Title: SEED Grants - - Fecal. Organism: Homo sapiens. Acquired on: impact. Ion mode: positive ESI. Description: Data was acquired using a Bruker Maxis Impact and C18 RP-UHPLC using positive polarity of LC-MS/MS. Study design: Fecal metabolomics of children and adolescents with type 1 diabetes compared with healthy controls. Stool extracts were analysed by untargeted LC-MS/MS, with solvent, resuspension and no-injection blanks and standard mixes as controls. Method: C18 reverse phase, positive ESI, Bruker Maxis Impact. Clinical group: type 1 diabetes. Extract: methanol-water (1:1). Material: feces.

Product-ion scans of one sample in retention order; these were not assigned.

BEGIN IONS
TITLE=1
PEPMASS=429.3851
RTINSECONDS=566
90.979 283
95.088 53
157.109 59
158.970 330
159.121 92
161.101 53
163.117 56
175.120 99
226.959 123
253.205 66
300.892 61
411.371 148
412.378 70
429.385 999
END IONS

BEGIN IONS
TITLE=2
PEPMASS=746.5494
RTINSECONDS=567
117.095 137
331.219 117
389.260 139
447.305 245
505.348 133
563.388 155
621.437 111
725.523 869
725.852 999
726.185 550
726.521 321
743.022 115
743.521 131
744.539 112
END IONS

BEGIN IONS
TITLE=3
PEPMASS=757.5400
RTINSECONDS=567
389.263 5
447.308 6
505.349 5
563.393 7
621.435 7
755.581 5
757.540 999
END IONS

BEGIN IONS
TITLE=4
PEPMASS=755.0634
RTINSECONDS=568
115.079 415
117.094 543
175.138 435
186.128 526
331.217 395
389.264 782
447.305 999
505.346 494
563.393 699
621.437 712
679.476 637
751.526 588
752.540 619
753.514 463
END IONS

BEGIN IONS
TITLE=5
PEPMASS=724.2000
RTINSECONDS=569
186.129 159
389.263 190
409.276 185
438.295 300
447.298 202
467.324 159
496.346 190
505.344 132
679.476 178
720.505 661
721.001 999
721.505 794
722.006 195
722.512 266
END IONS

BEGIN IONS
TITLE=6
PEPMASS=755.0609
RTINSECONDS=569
117.093 610
175.137 380
331.217 410
389.259 600
447.306 700
448.313 425
505.351 999
563.388 679
621.439 657
720.503 339
737.520 496
751.529 676
752.541 724
753.513 503
END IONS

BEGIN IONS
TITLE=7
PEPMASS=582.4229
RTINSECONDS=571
90.977 25
158.971 29
226.957 44
240.925 40
265.149 26
267.168 34
330.899 41
337.115 29
348.908 26
398.884 28
579.429 26
580.420 47
580.916 30
582.419 999
END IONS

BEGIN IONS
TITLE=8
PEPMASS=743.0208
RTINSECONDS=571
447.305 22
563.388 17
719.513 24
720.011 22
725.515 160
725.849 126
726.188 58
739.593 35
740.190 22
740.530 53
740.861 30
741.198 19
741.512 31
743.016 999
END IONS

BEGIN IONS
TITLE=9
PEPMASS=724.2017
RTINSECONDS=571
380.260 328
389.263 242
438.302 308
438.807 249
447.306 351
467.322 352
467.821 246
496.346 325
563.396 230
679.476 304
720.500 842
721.002 999
721.508 607
722.510 259
END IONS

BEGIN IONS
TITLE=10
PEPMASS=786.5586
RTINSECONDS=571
534.867 14
756.529 18
757.545 63
758.041 44
783.560 18
783.621 57
783.895 23
784.039 30
784.220 17
784.289 32
784.546 46
784.618 30
784.792 23
786.563 999
END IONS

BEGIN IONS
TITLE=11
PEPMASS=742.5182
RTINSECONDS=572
226.959 21
389.261 14
447.306 13
719.516 26
720.023 20
725.520 90
725.855 47
726.182 14
739.585 38
740.190 17
740.527 33
740.599 20
740.870 29
742.516 999
END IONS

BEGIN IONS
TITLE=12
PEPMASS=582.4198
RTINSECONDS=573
90.979 22
107.970 19
158.968 27
226.960 40
240.924 52
267.162 33
308.920 25
312.885 26
330.901 46
348.908 28
579.459 26
580.419 38
580.914 25
582.421 999
END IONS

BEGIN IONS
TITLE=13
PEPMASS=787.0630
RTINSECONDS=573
175.137 8
389.265 13
447.303 9
505.347 12
757.536 10
783.541 8
783.610 22
784.049 11
784.217 9
784.300 11
784.539 20
784.618 11
785.552 25
787.064 999
END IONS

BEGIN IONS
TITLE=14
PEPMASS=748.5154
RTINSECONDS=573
725.520 925
725.852 999
726.188 684
726.524 361
726.854 81
727.194 66
744.863 151
745.197 157
745.534 98
END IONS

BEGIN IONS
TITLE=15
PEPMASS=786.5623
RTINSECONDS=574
117.094 9
186.131 6
389.258 8
447.303 7
505.351 6
563.391 6
737.523 7
783.558 6
783.622 14
784.294 12
784.548 13
784.796 6
785.033 6
786.561 999
END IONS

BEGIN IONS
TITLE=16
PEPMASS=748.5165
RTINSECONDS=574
226.956 52
725.519 905
725.853 999
726.185 567
726.524 270
726.852 154
727.196 49
744.866 144
745.195 174
745.538 80
745.868 72
END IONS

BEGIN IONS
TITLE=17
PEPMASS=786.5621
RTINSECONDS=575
117.095 8
389.263 6
447.306 8
505.347 6
563.391 6
621.434 7
679.479 6
783.618 6
784.297 6
784.544 6
786.563 999
END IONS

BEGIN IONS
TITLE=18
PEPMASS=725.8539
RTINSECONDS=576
186.131 8
380.257 9
409.278 14
438.301 17
447.303 12
467.324 19
467.824 8
496.341 17
505.345 9
525.360 8
554.393 7
563.396 11
679.479 8
725.853 999
END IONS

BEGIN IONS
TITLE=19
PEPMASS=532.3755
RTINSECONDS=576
90.977 80
158.968 100
226.955 92
530.400 56
532.377 999
END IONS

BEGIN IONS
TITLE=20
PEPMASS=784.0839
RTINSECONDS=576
117.095 999
157.108 325
175.138 481
186.131 360
389.263 676
447.305 940
505.348 917
563.388 730
564.392 426
621.434 595
679.482 604
725.851 525
737.520 390
781.598 349
END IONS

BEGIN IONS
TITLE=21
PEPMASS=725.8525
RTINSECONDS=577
117.096 14
380.256 10
389.261 9
409.279 17
409.777 7
438.298 13
447.304 10
467.323 11
467.824 10
496.344 12
496.846 8
563.390 8
679.477 13
725.853 999
END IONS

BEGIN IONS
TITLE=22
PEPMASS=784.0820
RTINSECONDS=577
117.094 330
157.125 310
175.138 657
186.131 415
233.179 325
365.144 303
389.263 784
447.306 637
505.349 999
563.392 486
621.433 694
679.475 576
725.859 323
737.525 534
END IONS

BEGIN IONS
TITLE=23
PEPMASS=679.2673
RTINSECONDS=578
337.113 554
338.118 148
365.083 41
365.145 999
366.148 305
677.473 78
END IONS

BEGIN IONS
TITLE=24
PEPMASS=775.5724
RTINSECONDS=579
117.095 166
175.137 179
389.260 338
447.307 367
505.352 146
563.395 224
621.438 205
679.474 164
737.522 156
771.540 294
772.039 999
772.545 659
773.043 360
773.532 274
END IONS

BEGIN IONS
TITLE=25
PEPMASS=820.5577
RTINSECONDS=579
785.558 62
786.562 999
787.063 811
787.565 483
788.069 168
END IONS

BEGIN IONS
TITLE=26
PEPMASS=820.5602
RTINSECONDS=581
785.552 84
786.058 57
786.560 999
787.062 855
787.563 458
788.063 145
802.916 40
816.583 72
817.078 87
817.589 63
END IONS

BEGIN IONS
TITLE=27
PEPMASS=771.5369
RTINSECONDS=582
158.970 26
226.958 115
362.937 30
447.303 33
505.350 29
725.516 67
725.846 45
726.181 48
749.037 23
769.215 33
769.445 30
769.539 42
769.955 24
771.537 999
END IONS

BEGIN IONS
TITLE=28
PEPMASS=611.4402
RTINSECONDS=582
200.959 21
226.955 37
337.118 21
607.927 22
608.177 33
608.431 36
608.695 21
608.750 17
609.444 25
611.440 999
END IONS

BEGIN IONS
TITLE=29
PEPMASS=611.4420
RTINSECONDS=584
158.969 25
200.957 13
337.117 29
607.927 19
608.181 23
608.431 24
609.102 21
611.443 999
END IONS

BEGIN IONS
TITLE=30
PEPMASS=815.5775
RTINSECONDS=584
117.094 11
175.139 12
184.078 11
226.959 10
447.305 10
785.559 13
786.563 44
787.066 26
787.559 9
795.293 11
795.559 11
813.486 11
813.571 11
815.583 999
END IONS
